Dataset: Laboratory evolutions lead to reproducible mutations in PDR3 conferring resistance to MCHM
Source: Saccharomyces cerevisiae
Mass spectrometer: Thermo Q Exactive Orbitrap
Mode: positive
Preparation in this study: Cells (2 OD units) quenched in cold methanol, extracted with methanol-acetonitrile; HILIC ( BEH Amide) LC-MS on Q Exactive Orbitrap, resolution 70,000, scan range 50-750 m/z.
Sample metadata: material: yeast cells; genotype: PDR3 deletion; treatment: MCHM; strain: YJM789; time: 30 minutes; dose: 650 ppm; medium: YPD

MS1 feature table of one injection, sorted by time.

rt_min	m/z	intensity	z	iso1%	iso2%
0.68	154.061	1.2e5	-	-	-
0.68	245.129	9.3e4	-	-	-
0.69	153.102	1.9e6	1	7	-
0.69	85.029	1.2e6	-	-	-
0.69	227.118	8.0e5	1	15	-
0.69	211.145	3.1e5	-	-	-
0.69	203.118	2.9e5	-	-	-
0.69	239.176	2.7e5	-	-	-
0.69	301.998	2.7e5	-	-	-
0.69	284.171	1.0e5	-	-	-
0.69	556.442	9.5e4	-	-	-
0.69	200.238	8.8e4	-	-	-
0.69	150.103	8.6e4	-	-	-
0.69	348.238	6.8e4	-	-	-
0.71	58.066	1.7e6	-	-	-
0.71	130.087	9.6e5	-	-	-
0.71	219.113	7.3e5	-	-	-
0.71	131.061	1.9e5	-	-	-
0.71	96.069	1.1e5	-	-	-
0.71	270.316	9.1e4	-	-	-
0.71	117.111	8.4e4	-	-	-
0.72	71.086	2.6e5	-	-	-
0.72	155.118	2.2e5	-	-	-
0.72	147.077	1.4e5	-	-	-
0.72	196.126	1.1e5	-	-	-
0.73	159.028	1.1e6	-	-	-
0.73	59.074	1.1e6	-	-	-
0.73	305.157	4.1e5	-	-	-
0.73	146.096	3.3e5	-	-	-
0.73	136.076	3.2e5	-	-	-
0.73	97.077	3.1e5	-	-	-
0.73	129.139	2.8e5	-	-	-
0.73	138.043	2.7e5	-	-	-
0.73	190.083	2.3e5	-	-	-
0.73	212.065	1.8e5	-	-	-
0.73	389.251	1.5e5	-	-	-
0.73	271.152	1.5e5	-	-	-
0.73	65.014	1.4e5	-	-	-
0.73	262.135	1.1e5	-	-	-
0.73	103.070	1.1e5	-	-	-
0.73	169.170	9.1e4	-	-	-
0.75	205.121	1.4e6	-	-	-
0.75	102.092	7.8e5	-	-	-
0.75	179.118	5.8e5	-	-	-
0.75	145.050	5.1e5	-	-	-
0.75	429.221	4.7e5	-	-	-
0.75	51.031	4.1e5	-	-	-
0.75	413.324	3.8e5	-	-	-
0.75	311.083	2.9e5	-	-	-
0.75	284.064	2.3e5	-	-	-
0.75	136.087	1.6e5	-	-	-
0.75	406.389	1.6e5	-	-	-
0.75	132.035	1.3e5	-	-	-
0.75	443.298	1.1e5	-	-	-
0.75	87.100	1.0e5	-	-	-
0.75	354.276	1.0e5	-	-	-
0.76	385.293	8.6e5	1	23	-
0.76	307.223	7.5e5	-	-	-
0.76	195.113	7.5e5	-	-	-
0.76	138.092	7.4e5	-	-	-
0.76	242.079	5.8e5	-	-	-
0.76	331.209	4.5e5	-	-	-
0.76	429.319	3.6e5	1	26	-
0.76	167.032	2.7e5	-	-	-
0.76	61.042	2.6e5	-	-	-
0.76	294.093	2.3e5	-	-	-
0.76	181.010	1.8e5	-	-	-
0.76	443.334	1.6e5	-	-	-
0.76	175.002	1.6e5	-	-	-
0.76	224.128	1.5e5	-	-	-
0.76	373.220	1.5e5	-	-	-
0.76	487.361	1.2e5	-	-	-
0.76	274.171	1.1e5	-	-	-
0.76	79.030	1.1e5	-	-	-
0.76	570.458	8.8e4	-	-	-
0.76	131.163	8.2e4	-	-	-
0.77	183.092	1.8e6	1	17	-
0.77	208.134	9.9e5	-	-	-
0.77	330.166	9.8e5	1	18	-
0.77	97.077	8.1e5	-	-	-
0.77	204.080	4.9e5	-	-	-
0.77	152.071	2.0e5	-	-	-
0.77	427.303	1.3e5	-	-	-
0.77	393.210	1.3e5	-	-	-
0.77	399.308	1.1e5	-	-	-
0.77	369.429	9.7e4	-	-	-
0.77	501.377	9.4e4	-	-	-
0.77	586.380	8.7e4	-	-	-
0.79	180.102	7.6e5	-	-	-
0.79	173.202	6.1e5	-	-	-
0.79	139.087	5.7e5	-	-	-
0.79	113.108	3.2e5	-	-	-
0.79	352.148	2.6e5	-	-	-
0.79	225.160	2.3e5	-	-	-
0.79	374.130	2.2e5	-	-	-
0.79	211.090	1.9e5	-	-	-
0.79	473.345	1.5e5	-	-	-
0.79	405.174	1.1e5	-	-	-
0.79	388.394	1.1e5	-	-	-
0.79	329.230	1.0e5	-	-	-
